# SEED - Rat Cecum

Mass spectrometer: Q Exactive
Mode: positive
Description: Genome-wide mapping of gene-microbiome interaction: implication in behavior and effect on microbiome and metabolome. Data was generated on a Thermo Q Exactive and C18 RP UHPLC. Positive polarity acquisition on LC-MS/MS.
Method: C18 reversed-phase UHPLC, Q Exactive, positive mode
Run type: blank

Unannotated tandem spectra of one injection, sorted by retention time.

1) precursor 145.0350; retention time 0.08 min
<84.9597, 16>; <97.0076, 6>; <104.0084, 4>; <121.9659, 11>; <122.0190, 100>

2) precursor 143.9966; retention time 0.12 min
<78.9971, 5>; <84.9596, 100>; <97.0074, 11>; <102.9701, 15>; <120.0233, 37>; <121.9660, 6>; <122.0190, 47>

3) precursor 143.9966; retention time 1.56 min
<78.9972, 6>; <84.9597, 100>; <97.0075, 18>; <102.0130, 6>; <102.9700, 15>; <120.0233, 54>; <121.9656, 6>; <122.0190, 63>

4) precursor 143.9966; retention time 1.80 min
<78.9969, 6>; <84.9596, 100>; <97.0075, 21>; <102.0129, 7>; <102.9700, 15>; <120.0233, 66>; <120.9805, 4>; <121.9661, 7>; <122.0190, 62>

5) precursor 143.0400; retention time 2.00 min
<78.9971, 6>; <84.9597, 45>; <97.0074, 23>; <102.0130, 10>; <102.9701, 8>; <120.0234, 100>

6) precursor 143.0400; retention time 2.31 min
<78.9971, 6>; <84.9597, 38>; <97.0075, 22>; <102.0129, 9>; <102.9702, 7>; <120.0234, 100>

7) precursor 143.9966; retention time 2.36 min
<60.9869, 6>; <78.9972, 9>; <84.9596, 100>; <97.0074, 30>; <102.0129, 10>; <102.9702, 15>; <120.0234, 99>; <121.9660, 19>; <122.0189, 90>

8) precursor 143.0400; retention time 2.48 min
<60.9580, 4>; <78.9971, 8>; <84.9597, 36>; <97.0075, 21>; <102.0129, 9>; <102.9700, 7>; <120.0234, 100>

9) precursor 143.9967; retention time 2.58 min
<60.9579, 5>; <60.9868, 5>; <78.9971, 10>; <84.9597, 81>; <97.0076, 34>; <102.0129, 11>; <102.9702, 11>; <120.0235, 100>; <121.9660, 22>; <122.0191, 99>

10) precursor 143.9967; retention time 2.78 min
<62.9294, 5>; <78.9971, 9>; <84.9597, 76>; <97.0075, 33>; <102.0132, 7>; <102.9701, 13>; <120.0234, 99>; <121.0268, 4>; <121.9660, 25>; <122.0191, 100>

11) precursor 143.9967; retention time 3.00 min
<60.9870, 5>; <62.9296, 4>; <78.9971, 11>; <84.9597, 69>; <97.0075, 31>; <102.0127, 11>; <102.9702, 11>; <120.0234, 99>; <121.9660, 28>; <122.0191, 100>

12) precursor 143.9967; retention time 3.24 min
<60.9581, 6>; <78.9970, 10>; <79.0179, 8>; <84.9597, 53>; <97.0075, 31>; <102.0127, 8>; <102.9700, 7>; <120.0234, 91>; <121.9660, 26>; <122.0191, 100>

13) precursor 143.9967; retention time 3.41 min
<62.9294, 5>; <78.9971, 8>; <79.0180, 6>; <84.9597, 54>; <97.0075, 27>; <102.0129, 9>; <102.9700, 6>; <120.0234, 82>; <121.9660, 35>; <122.0191, 100>

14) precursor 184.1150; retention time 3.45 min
<60.9580, 38>; <77.0056, 6>; <81.0698, 10>; <84.9597, 100>; <95.0159, 14>; <101.9841, 7>; <102.9702, 15>; <161.0987, 13>; <162.0078, 16>

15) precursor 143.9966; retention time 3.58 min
<60.9580, 6>; <78.9970, 7>; <79.0178, 7>; <84.9597, 39>; <97.0075, 22>; <102.0128, 8>; <102.9701, 7>; <120.0234, 72>; <121.9659, 29>; <122.0190, 100>

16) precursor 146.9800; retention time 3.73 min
<64.9275, 18>; <97.0075, 4>; <105.9536, 7>; <122.0186, 9>; <123.0224, 5>; <123.9642, 100>; <124.0147, 57>

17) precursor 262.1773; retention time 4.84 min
<64.9776, 12>; <90.9764, 13>; <179.0282, 6>; <245.1107, 6>; <262.1766, 100>

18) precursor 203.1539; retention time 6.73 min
<72.9376, 8>; <113.9635, 100>; <131.9740, 31>; <154.9909, 6>; <162.1280, 6>

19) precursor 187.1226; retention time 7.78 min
<54.9625, 3>; <88.0214, 26>; <122.9644, 16>; <145.9809, 4>; <160.8546, 3>; <187.1224, 100>

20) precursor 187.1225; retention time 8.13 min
<65.9505, 3>; <83.0854, 5>; <88.0215, 18>; <99.1363, 3>; <122.9641, 18>; <150.0233, 3>; <187.1223, 100>

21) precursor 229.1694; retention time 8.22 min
<50.9024, 4>; <229.1694, 100>

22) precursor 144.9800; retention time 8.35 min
<62.9293, 22>; <103.9553, 14>; <121.9659, 100>; <144.9819, 5>

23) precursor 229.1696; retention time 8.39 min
<190.1065, 5>; <229.1696, 100>

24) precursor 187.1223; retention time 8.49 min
<83.0854, 2>; <88.0213, 13>; <122.9639, 13>; <158.9391, 2>; <187.1224, 100>

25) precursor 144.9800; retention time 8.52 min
<62.9293, 22>; <103.9554, 14>; <121.9659, 100>; <144.9818, 4>

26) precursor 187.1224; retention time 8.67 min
<82.9532, 2>; <88.0216, 11>; <97.1000, 2>; <102.9802, 1>; <122.9645, 14>; <145.9797, 2>; <187.1223, 100>

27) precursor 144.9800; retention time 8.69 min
<62.9293, 21>; <103.9554, 13>; <121.9659, 100>

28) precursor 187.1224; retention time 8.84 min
<83.0853, 1>; <88.0214, 11>; <122.9644, 10>; <187.1223, 100>

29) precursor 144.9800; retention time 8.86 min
<62.9293, 18>; <103.9554, 13>; <121.9659, 100>; <144.9821, 4>

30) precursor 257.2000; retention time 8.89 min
<53.8990, 7>; <73.0445, 7>; <73.0777, 7>; <76.0181, 7>; <87.9771, 18>; <100.8528, 7>; <130.8261, 8>; <173.9886, 18>; <217.7442, 7>; <257.1999, 100>
